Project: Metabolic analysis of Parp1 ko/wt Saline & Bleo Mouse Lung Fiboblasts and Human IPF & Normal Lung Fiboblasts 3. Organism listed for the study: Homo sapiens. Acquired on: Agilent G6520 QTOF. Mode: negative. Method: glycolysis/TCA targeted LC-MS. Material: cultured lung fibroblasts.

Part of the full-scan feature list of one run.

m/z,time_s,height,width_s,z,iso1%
121.032,13,1.0e3,11,-,-
796.023,17,9.7e2,33,-,-
271.082,17,6.4e2,13,-,-
481.961,19,6.2e2,11,-,-
303.231,21,6.1e2,12,-,-
242.174,25,6.8e2,22,-,-
305.018,27,7.2e2,9,-,-
210.929,30,8.9e2,11,-,-
299.002,30,8.5e2,5,-,-
234.003,30,7.1e2,26,-,-
969.003,30,6.4e2,24,-,-
211.064,30,5.6e2,37,-,-
305.014,31,1.1e3,21,-,-
263.053,32,9.0e2,16,-,-
248.043,33,1.5e3,22,-,-
151.053,33,7.6e2,23,-,-
347.011,33,7.4e2,6,-,-
121.032,34,1.1e3,33,-,-
274.051,34,1.0e3,53,-,-
258.921,35,1.1e3,30,-,-
293.175,35,6.3e2,26,-,-
271.086,35,6.0e2,37,-,-
303.227,35,5.9e2,13,-,-
232.923,36,1.0e3,22,-,-
417.069,37,7.8e2,8,-,-
435.081,38,1.0e3,27,-,-
293.177,40,7.3e2,38,-,-
1007.993,41,9.0e2,16,-,-
345.089,41,6.6e2,23,-,-
136.891,42,6.4e2,34,-,-
209.069,42,5.5e2,21,-,-
469.944,43,6.0e2,34,-,-
1176.237,44,5.5e2,19,-,-
279.231,45,6.3e2,19,-,-
271.158,45,5.9e2,31,-,-
142.019,45,5.6e2,26,-,-
449.096,46,6.4e2,39,-,-
177.042,47,6.6e2,11,-,-
724.484,47,5.7e2,13,-,-
210.932,48,1.1e3,17,-,-
417.068,49,6.5e2,9,-,-
250.040,49,6.3e2,18,-,-
235.180,50,9.6e2,50,-,-
330.920,50,7.7e2,21,-,-
225.076,50,6.3e2,8,-,-
299.003,51,8.0e2,15,-,-
116.070,51,5.5e2,7,-,-
316.063,52,5.6e2,18,-,-
210.928,53,1.0e3,6,-,-
330.915,53,6.3e2,30,-,-
177.036,53,6.3e2,9,-,-
173.956,53,6.1e2,26,-,-
227.199,54,1.2e3,8,-,-
151.050,54,6.0e2,20,-,-
269.243,54,5.9e2,13,-,-
305.244,54,5.7e2,7,-,-
387.016,54,5.7e2,7,-,-
380.985,54,5.5e2,27,-,-
303.231,55,6.2e2,32,-,-
709.935,55,6.2e2,27,-,-
388.817,55,5.8e2,19,-,-
248.041,56,1.2e3,30,-,-
258.922,56,9.6e2,12,-,-
312.906,56,6.6e2,17,-,-
209.067,56,6.1e2,30,-,-
286.101,56,6.0e2,20,-,-
242.175,57,6.1e2,13,-,-
235.182,58,1.0e3,21,-,-
210.932,58,1.0e3,7,-,-
469.943,58,7.1e2,13,-,-
968.996,59,7.0e2,57,-,-
263.052,60,1.3e3,28,-,-
856.985,60,1.0e3,14,-,-
130.086,60,7.6e2,34,-,-
347.008,60,7.6e2,45,-,-
481.963,60,5.7e2,23,-,-
1034.990,61,6.9e2,83,-,-
116.071,61,5.8e2,18,-,-
263.055,62,1.3e3,12,-,-
116.075,62,6.1e2,7,-,-
176.985,63,1.1e3,8,-,-
249.975,64,6.5e2,35,-,-
181.001,65,5.9e2,8,-,-
271.084,66,6.0e2,8,-,-
693.971,67,1.3e3,8,-,-
1007.996,67,1.2e3,37,-,-
897.018,67,1.2e3,8,-,-
305.016,67,1.1e3,44,-,-
978.976,67,1.0e3,68,-,-
305.249,67,8.8e2,15,-,-
223.020,67,7.8e2,40,-,-
828.986,67,7.5e2,62,-,-
286.102,67,6.1e2,25,-,-
92.927,67,6.0e2,49,-,-
201.036,67,5.8e2,14,-,-
840.008,67,5.7e2,19,-,-
1006.987,67,5.6e2,15,-,-
286.913,67,5.5e2,8,-,-
242.174,67,5.5e2,11,-,-
258.919,68,1.0e3,29,-,-
177.041,69,7.2e2,26,-,-
345.093,69,5.8e2,7,-,-
469.937,69,5.5e2,5,-,-
435.083,70,9.7e2,48,-,-
796.017,70,8.4e2,28,-,-
130.089,70,7.9e2,35,-,-
387.014,70,5.9e2,12,-,-
593.978,71,7.3e2,8,-,-
225.083,71,6.3e2,18,-,-
113.021,71,6.0e2,42,-,-
242.177,71,5.8e2,14,-,-
1036.067,71,5.6e2,52,-,-
299.000,72,7.4e2,8,-,-
121.032,73,1.1e3,26,-,-
232.925,73,9.3e2,19,-,-
325.020,73,6.6e2,29,-,-
417.075,74,7.6e2,11,-,-
757.978,74,6.1e2,17,-,-
271.087,75,5.9e2,14,-,-
271.155,75,5.5e2,14,-,-
883.999,76,6.0e2,29,-,-
330.918,77,7.2e2,12,-,-
116.075,79,7.7e2,7,-,-
194.907,79,6.7e2,11,-,-
997.288,79,5.6e2,8,-,-
171.101,80,9.5e2,41,-,-
269.245,80,8.4e2,43,-,-
286.910,80,5.6e2,12,-,-
227.201,81,1.3e3,72,-,-
1008.008,81,1.1e3,24,-,-
265.148,81,7.5e2,5,-,-
211.062,81,7.3e2,10,-,-
311.168,81,6.0e2,18,-,-
299.004,82,6.1e2,25,-,-
276.050,82,5.9e2,32,-,-
274.051,83,1.2e3,41,-,-
345.088,83,8.4e2,25,-,-
116.971,84,1.5e3,62,-,-
884.005,85,8.1e2,30,-,-
347.009,85,7.9e2,34,-,-
725.522,85,7.5e2,15,-,-
209.070,85,6.9e2,8,-,-
417.071,86,9.7e2,33,-,-
174.991,86,7.9e2,14,-,-
152.934,86,7.0e2,40,-,-
293.181,86,6.2e2,17,-,-
187.096,86,5.6e2,15,-,-
174.955,86,5.6e2,9,-,-
176.987,92,1.3e3,53,-,-
796.022,92,1.1e3,17,-,-
305.021,92,9.1e2,16,-,-
142.021,92,5.7e2,8,-,-
183.005,93,9.3e2,33,-,-
177.038,93,7.4e2,19,-,-
263.052,94,1.3e3,24,-,-
227.199,95,1.4e3,11,-,-
210.929,95,1.2e3,43,-,-
121.034,95,8.6e2,16,-,-
603.957,96,8.1e2,37,-,-
199.169,97,7.3e2,88,-,-
258.921,98,9.9e2,15,-,-
293.177,98,6.3e2,9,-,-
223.018,99,6.7e2,19,-,-
709.946,99,5.5e2,5,-,-
271.155,100,6.7e2,15,-,-
271.084,100,6.3e2,15,-,-
684.601,100,5.6e2,31,-,-
284.267,101,1.5e3,71,-,-
682.586,101,6.2e2,18,-,-
312.905,101,5.5e2,12,-,-
1007.995,102,8.2e2,13,-,-
303.234,102,7.3e2,19,-,-
299.001,102,6.8e2,11,-,-
330.914,102,6.7e2,9,-,-
693.969,103,1.1e3,15,-,-
136.890,103,7.6e2,9,-,-
121.031,104,1.2e3,11,-,-
386.818,104,6.2e2,14,-,-
388.816,105,7.8e2,8,-,-
209.067,105,7.2e2,22,-,-
165.040,106,1.3e3,8,-,-
271.086,106,7.6e2,16,-,-
157.085,106,5.6e2,8,-,-
354.850,106,5.6e2,9,-,-
239.059,107,1.3e3,9,-,-
671.266,107,1.0e3,9,1,40
343.168,107,9.5e2,5,-,-
757.979,107,6.1e2,13,-,-
235.179,108,1.5e3,11,-,-
223.024,108,1.3e3,11,-,-
695.311,108,1.2e3,8,1,46
174.054,108,8.6e2,8,-,-
227.201,109,1.2e3,19,-,-
239.159,109,9.8e2,4,-,-
1046.003,109,8.9e2,66,-,-
174.989,109,8.4e2,8,-,-
299.002,109,8.1e2,12,-,-
357.928,109,7.8e2,8,-,-
796.020,109,7.2e2,14,-,-
113.020,109,7.2e2,21,-,-
593.971,109,5.7e2,17,-,-
473.217,110,9.0e2,7,-,-
305.023,110,7.6e2,5,-,-
305.247,110,7.3e2,39,-,-
279.231,110,7.1e2,93,-,-
1010.023,110,5.8e2,31,-,-
1008.014,111,8.0e2,8,-,-
249.973,111,6.0e2,31,-,-
286.101,112,6.4e2,11,-,-
274.051,113,1.1e3,10,-,-
421.149,113,7.1e2,6,-,-
325.017,114,1.0e3,9,-,-
339.034,114,6.5e2,9,-,-
171.099,114,6.2e2,7,-,-
136.889,115,7.4e2,10,-,-
388.133,115,7.4e2,8,-,-
197.805,115,7.3e2,7,-,-
339.027,115,6.8e2,7,-,-
232.923,116,9.9e2,5,-,-
185.152,116,6.4e2,12,-,-
437.102,116,6.0e2,5,-,-
780.026,117,1.2e3,18,-,-
984.005,117,1.0e3,17,-,-
470.252,117,6.4e2,10,-,-
177.039,118,7.1e2,31,-,-
195.810,118,7.1e2,11,-,-
136.934,118,6.0e2,40,-,-
489.293,119,5.8e2,11,-,-
1176.234,120,9.2e2,53,-,-
661.370,120,5.8e2,9,-,-
176.045,121,1.3e3,16,-,-
530.300,121,1.0e3,19,-,-
116.070,121,5.9e2,32,-,-
487.288,122,9.2e2,25,-,-
735.533,122,8.6e2,30,-,-
1080.011,122,6.3e2,72,-,-
719.147,122,6.0e2,6,-,-
671.265,123,1.2e3,10,1,44
764.527,124,1.3e3,12,-,-
235.179,124,9.9e2,9,-,-
736.530,124,7.2e2,28,-,-
739.527,124,6.3e2,8,-,-
558.324,124,6.2e2,38,-,-
581.358,124,6.2e2,15,-,-
544.446,125,1.0e3,32,1,45
301.171,125,6.0e2,6,-,-
240.160,126,1.5e3,8,-,-
575.484,126,1.3e3,34,1,45
594.508,126,9.7e2,34,-,-
299.013,126,7.7e2,14,-,-
552.332,126,7.2e2,32,-,-
528.288,126,6.1e2,23,-,-
167.039,126,6.1e2,7,-,-
554.340,127,1.4e3,41,-,-
556.320,127,1.2e3,12,1,46
417.316,127,1.2e3,28,-,-
818.308,127,1.1e3,19,-,-
158.126,127,9.3e2,7,-,-
806.570,127,9.2e2,9,-,-
130.086,127,9.0e2,11,-,-
568.493,127,8.3e2,23,-,-
582.505,127,6.4e2,9,-,-
388.818,127,5.9e2,18,-,-
823.575,127,5.9e2,36,-,-
173.956,127,5.8e2,15,-,-
589.496,128,1.1e3,33,-,-
235.176,128,1.1e3,34,-,-
263.097,128,8.4e2,9,-,-
389.289,128,8.2e2,31,-,-
679.536,128,7.9e2,9,-,-
582.512,128,7.5e2,13,-,-
600.503,128,6.4e2,13,-,-
582.365,128,6.3e2,36,-,-
680.575,129,1.4e3,31,-,-
149.010,129,1.4e3,16,-,-
765.541,129,8.4e2,11,-,-
293.054,129,7.6e2,14,-,-
241.149,129,7.5e2,13,-,-
595.514,129,6.1e2,8,-,-
725.528,129,5.9e2,32,-,-
556.318,130,1.2e3,21,1,42
423.139,130,1.0e3,28,-,-
675.509,130,9.8e2,14,-,-
701.533,130,9.6e2,20,-,-
651.513,130,7.8e2,21,-,-
399.309,130,7.1e2,29,-,-
558.465,130,7.0e2,13,-,-
892.601,130,6.8e2,26,-,-
386.821,130,6.3e2,10,-,-
91.022,131,1.4e3,36,-,-
166.042,131,1.2e3,26,-,-
315.077,131,1.2e3,30,-,-
348.274,131,1.2e3,26,-,-
243.178,131,1.2e3,27,-,-
704.594,131,1.1e3,26,-,-
122.034,131,7.4e2,4,-,-
821.580,132,1.5e3,34,-,-
261.057,132,7.5e2,10,-,-
653.532,132,7.1e2,6,-,-
166.040,133,1.0e3,10,-,-
600.509,133,9.2e2,30,-,-
187.101,133,8.3e2,9,-,-
570.465,134,1.4e3,34,1,56
241.057,134,1.3e3,13,-,-
225.024,134,9.2e2,28,-,-
186.973,134,7.9e2,17,-,-
178.084,134,6.9e2,7,-,-
770.533,134,5.9e2,22,-,-
475.223,134,5.7e2,17,-,-
778.557,135,1.2e3,28,-,-
776.557,135,1.0e3,30,-,-
759.566,135,9.6e2,26,-,-
707.632,135,8.8e2,38,-,-
305.023,135,8.2e2,11,-,-
681.572,135,8.0e2,15,-,-
284.207,135,7.1e2,28,-,-
303.230,135,7.0e2,17,-,-
854.594,135,7.0e2,20,-,-
699.516,135,6.7e2,20,-,-
982.298,135,6.4e2,7,-,-
317.100,135,5.7e2,9,-,-
834.597,135,5.5e2,7,-,-
704.607,136,1.2e3,18,-,-
654.553,136,1.0e3,39,-,-
646.610,136,9.3e2,20,-,-
445.369,136,8.0e2,12,-,-
828.574,136,7.5e2,26,-,-
368.214,136,7.1e2,27,-,-
612.548,136,6.7e2,22,-,-
760.560,136,5.9e2,15,-,-
852.594,136,5.8e2,9,-,-
831.587,136,5.5e2,17,-,-
846.316,136,5.5e2,11,-,-
838.557,137,1.3e3,22,1,53
580.358,137,1.2e3,36,-,-
161.046,137,1.2e3,8,-,-
864.575,137,1.1e3,29,-,-
373.286,137,1.1e3,13,-,-
678.590,137,8.5e2,21,-,-
871.671,137,7.9e2,12,-,-
831.597,137,6.9e2,17,-,-
705.593,137,6.6e2,8,-,-
812.543,137,6.3e2,24,-,-
211.094,138,9.9e2,8,-,-
832.600,138,8.9e2,21,1,63
740.511,138,8.3e2,28,-,-
558.462,138,7.9e2,16,1,50
152.933,138,5.7e2,8,-,-
826.576,138,5.7e2,10,-,-
312.288,139,1.2e3,21,-,-
802.563,139,1.1e3,30,-,-
125.040,139,1.1e3,10,-,-
221.153,139,1.1e3,31,-,-
223.179,139,9.9e2,27,-,-
300.182,139,8.2e2,26,-,-
226.180,139,8.2e2,15,-,-
777.561,139,7.4e2,28,-,-
739.530,139,7.1e2,26,-,-
582.503,139,6.6e2,8,-,-
401.323,139,6.6e2,28,-,-
775.589,139,6.1e2,9,-,-
751.537,139,5.8e2,12,-,-
616.470,139,5.6e2,22,-,-
869.607,140,1.4e3,27,1,82
983.986,140,1.2e3,19,-,-
449.173,140,9.4e2,35,-,-
699.509,140,8.7e2,14,-,-
824.575,140,7.5e2,22,-,-
865.576,140,7.3e2,31,-,-
297.046,141,1.6e3,24,-,-
266.092,141,9.0e2,13,-,-
769.522,141,9.0e2,33,-,-
346.245,141,8.0e2,16,-,-
388.822,141,7.5e2,7,-,-
685.587,141,6.9e2,25,-,-
708.636,141,5.7e2,9,-,-
806.568,142,1.2e3,9,-,-
336.326,142,1.1e3,19,-,-
445.361,142,7.2e2,21,-,-
158.123,142,7.2e2,9,-,-
344.172,142,6.5e2,7,-,-
653.526,142,6.1e2,20,-,-
534.488,142,5.7e2,20,-,-
742.525,142,5.7e2,22,-,-
815.554,143,9.6e2,27,-,-
312.291,143,9.0e2,18,-,-
293.056,143,8.5e2,9,-,-
174.992,143,7.4e2,8,-,-
116.073,143,5.8e2,26,-,-
537.505,144,8.9e2,33,-,-
305.035,145,1.0e3,14,-,-
598.522,145,9.4e2,22,-,-
115.039,145,6.4e2,31,-,-
894.618,145,5.6e2,24,-,-
299.003,146,1.0e3,12,-,-
130.081,146,9.6e2,7,-,-
377.084,146,8.9e2,58,-,-
247.044,146,7.8e2,12,-,-
178.088,146,6.5e2,20,-,-
246.114,146,6.2e2,5,-,-
